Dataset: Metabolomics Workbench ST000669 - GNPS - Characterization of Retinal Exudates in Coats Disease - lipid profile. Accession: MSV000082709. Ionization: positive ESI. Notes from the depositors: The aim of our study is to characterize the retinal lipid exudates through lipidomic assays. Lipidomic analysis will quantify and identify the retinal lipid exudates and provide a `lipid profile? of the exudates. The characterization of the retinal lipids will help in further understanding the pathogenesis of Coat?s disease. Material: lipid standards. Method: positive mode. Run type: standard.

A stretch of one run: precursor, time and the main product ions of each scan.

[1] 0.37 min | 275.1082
{"MZ": [275.1103, 256.9720, 231.0768, 215.0897, 215.0674, 215.0415, 171.0644, 154.9817, 154.9694, 154.9353, 135.0056, 113.9509],
 "y": [100, 2, 2, 11, 3, 2, 5, 3, 5, 3, 1, 9]}

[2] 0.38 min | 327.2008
{"MZ": [267.0209, 266.9787, 251.0394, 245.1379, 245.1172, 245.0955, 244.9515, 225.0694, 215.0287, 215.0146, 188.9359, 186.9977, 186.9894, 162.9452, 152.0607, 151.0521, 140.0727, 133.0849, 104.9934, 80.9583, 80.9470],
 "y": [31, 56, 20, 33, 15, 10, 100, 5, 21, 5, 22, 9, 35, 8, 28, 4, 4, 22, 56, 9, 19]}

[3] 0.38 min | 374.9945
{"MZ": [374.9963, 332.9811, 314.9737, 314.9380, 292.9917, 292.9604, 268.9994, 268.9889, 262.9796, 256.9555, 254.9973, 250.9858, 232.9706, 232.9460, 217.0798, 211.0923, 186.9967, 178.9601, 172.9721, 160.9486, 135.0020, 128.9527, 104.9934],
 "y": [100, 6, 20, 7, 31, 26, 4, 11, 4, 2, 7, 8, 37, 2, 6, 4, 13, 5, 2, 13, 49, 28, 2]}

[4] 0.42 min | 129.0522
{"MZ": [129.0535, 87.0582, 84.9626, 62.9798],
 "y": [100, 15, 13, 2]}

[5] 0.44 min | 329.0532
{"MZ": [329.0515, 269.1335, 268.9895, 250.9411, 247.0897, 247.0020, 246.9257, 186.9924, 164.9203, 104.9912],
 "y": [100, 1, 1, 1, 2, 23, 4, 1, 9, 5]}

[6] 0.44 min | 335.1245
{"MZ": [335.1237, 269.0011, 253.1403, 253.1044, 253.0277, 222.1486, 186.9962, 186.9856, 171.0244, 104.9929],
 "y": [100, 2, 1, 2, 12, 2, 2, 1, 8, 7]}

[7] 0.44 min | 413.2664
{"MZ": [413.2660, 344.9773, 331.0133, 330.9736, 330.9580, 301.1450, 301.1278, 300.0842, 262.9851, 249.0087, 248.9560, 248.0064, 186.9975, 166.9174, 128.9541, 104.9920],
 "y": [100, 4, 7, 5, 4, 2, 2, 10, 11, 4, 12, 3, 4, 1, 4, 5]}

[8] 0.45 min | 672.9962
{"MZ": [672.9968, 590.9910, 552.8893, 508.9913, 426.9846, 345.0143, 344.9853, 262.9819],
 "y": [46, 28, 4, 69, 27, 4, 100, 35]}

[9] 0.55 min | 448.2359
{"MZ": [448.2356, 387.1787, 297.1319, 281.0993, 267.1172, 151.0766, 133.0656, 121.0652, 105.0693, 62.0637, 60.0605, 59.0629, 59.0592],
 "y": [100, 40, 10, 2, 13, 4, 6, 13, 25, 13, 5, 14, 2]}

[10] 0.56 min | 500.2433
{"MZ": [500.2432, 483.3469, 483.3093, 440.0952, 387.1799, 374.9654, 346.9333, 318.8986, 291.2086, 267.1188, 233.1752, 175.1340, 147.0644, 121.0649, 117.0912, 114.0930, 114.0660, 105.0706, 59.0535, 57.0385],
 "y": [91, 96, 21, 7, 100, 9, 6, 4, 4, 13, 14, 25, 7, 22, 15, 7, 59, 29, 18, 4]}

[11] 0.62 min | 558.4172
{"MZ": [558.4218, 541.3947, 505.0692, 498.2006, 475.0210, 462.9702, 444.9707, 432.9395, 410.1689, 393.9302, 349.2625, 291.2173, 233.1749, 231.1693, 175.1315, 173.1098, 117.0905, 115.0776, 99.0824, 59.0510],
 "y": [100, 35, 1, 2, 2, 1, 2, 1, 1, 1, 4, 4, 5, 1, 10, 2, 6, 1, 2, 6]}

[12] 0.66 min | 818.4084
{"MZ": [818.4131, 432.2402, 415.2109, 404.2040, 387.1781, 281.1377, 135.0802, 119.0856],
 "y": [26, 52, 100, 15, 25, 4, 3, 12]}
